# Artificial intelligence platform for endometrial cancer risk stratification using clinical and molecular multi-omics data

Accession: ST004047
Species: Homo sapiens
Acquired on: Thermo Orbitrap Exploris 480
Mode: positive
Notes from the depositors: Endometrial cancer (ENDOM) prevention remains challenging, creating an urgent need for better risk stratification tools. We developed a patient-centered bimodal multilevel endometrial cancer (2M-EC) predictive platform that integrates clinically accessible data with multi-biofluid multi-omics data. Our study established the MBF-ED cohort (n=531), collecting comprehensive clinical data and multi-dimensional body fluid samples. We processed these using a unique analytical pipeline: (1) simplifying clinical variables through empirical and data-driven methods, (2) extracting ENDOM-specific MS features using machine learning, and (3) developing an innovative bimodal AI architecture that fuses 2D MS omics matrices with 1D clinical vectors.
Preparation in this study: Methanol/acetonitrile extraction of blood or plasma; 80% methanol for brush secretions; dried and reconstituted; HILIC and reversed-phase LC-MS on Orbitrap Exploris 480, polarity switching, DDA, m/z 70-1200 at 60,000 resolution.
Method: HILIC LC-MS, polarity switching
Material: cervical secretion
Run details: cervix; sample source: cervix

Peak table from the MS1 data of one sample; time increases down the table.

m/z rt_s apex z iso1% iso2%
628.802 262 6.6e5 - - -
775.719 262 4.2e5 - - -
561.858 262 4.1e5 - - -
1083.667 262 3.0e5 2 106 -
337.273 262 3.0e5 - - -
656.414 262 2.9e5 - - -
792.500 263 1.4e6 2 137 -
1035.981 263 9.5e5 3 150 -
620.398 263 9.4e5 - - -
637.607 263 7.9e5 - - -
1050.660 263 7.6e5 3 172 -
196.094 263 7.3e5 - - -
638.209 263 6.7e5 - - -
629.404 263 6.4e5 - - -
1057.967 263 6.3e5 1 31 -
1072.309 263 3.9e5 1 60 -
634.402 263 3.9e5 - - -
797.732 263 3.5e5 2 114 -
798.485 263 3.3e5 - - -
767.228 263 3.2e5 - - -
766.480 263 3.1e5 - - -
808.739 263 3.0e5 2 126 -
629.605 263 2.9e5 - - -
344.058 263 2.6e5 - - -
603.293 263 2.6e5 - - -
803.757 264 1.7e6 2 63 -
583.324 264 1.3e6 1 28 -
341.305 264 1.1e6 1 24 -
1065.333 264 6.8e5 3 173 -
804.511 264 5.6e5 - - -
1058.301 264 5.1e5 - - -
808.990 264 4.9e5 - - -
562.109 264 3.7e5 - - -
229.155 264 3.4e5 - - -
771.979 264 3.3e5 - - -
645.299 264 3.0e5 - - -
788.992 264 2.8e5 - - -
756.472 264 2.7e5 - - -
777.986 264 2.5e5 - - -
757.808 264 9.4e5 3 91 -
646.412 264 8.2e5 - - -
647.014 264 6.5e5 - - -
655.820 264 6.4e5 - - -
584.122 264 4.3e5 - - -
647.215 264 4.2e5 - - -
1072.976 264 4.2e5 - - -
1105.682 264 3.0e5 2 90 -
765.119 264 2.7e5 - - -
767.478 264 2.5e5 - - -
74.096 265 2.2e6 - - -
803.508 265 1.1e6 2 154 -
646.814 265 9.9e5 - - -
664.223 265 9.8e5 - - -
1066.335 265 6.5e5 - - -
655.217 265 6.3e5 - - -
1072.640 265 6.3e5 1 35 -
623.317 265 5.8e5 - - -
1080.010 265 5.6e5 3 158 -
573.115 265 4.6e5 - - -
794.470 265 4.0e5 - - -
583.871 265 3.9e5 2 80 -
819.745 265 3.1e5 2 137 -
815.762 265 3.1e5 - - -
814.764 265 1.8e6 2 73 -
664.424 265 1.7e6 - - -
1066.001 265 1.1e6 - - -
646.613 265 1.1e6 - - -
825.520 265 1.1e6 2 138 -
655.619 265 1.0e6 - - -
304.212 265 9.4e5 - - -
797.983 265 5.9e5 - - -
819.996 265 5.6e5 2 69 -
673.430 265 5.6e5 - - -
831.253 265 5.2e5 - - -
831.004 265 4.6e5 - - -
1109.360 265 4.2e5 - - -
1101.994 265 4.1e5 - - -
809.488 265 3.8e5 - - -
1066.669 265 3.7e5 - - -
1058.635 265 3.2e5 - - -
779.460 265 3.1e5 - - -
564.030 265 2.8e5 - - -
744.468 265 2.6e5 - - -
1086.984 265 2.5e5 3 215 -
1127.693 265 2.4e5 2 83 -
825.770 266 1.5e6 2 76 -
814.513 266 1.2e6 2 122 -
85.028 266 1.2e6 - - -
673.029 266 9.5e5 - - -
787.159 266 6.8e5 3 136 -
681.633 266 6.7e5 - - -
672.828 266 5.9e5 - - -
837.530 266 5.5e5 - - -
1087.651 266 4.3e5 - - -
594.877 266 3.7e5 2 84 -
1087.986 266 3.2e5 - - -
606.386 266 3.1e5 - - -
836.527 267 1.0e6 2 143 -
681.834 267 9.2e5 - - -
682.034 267 8.3e5 - - -
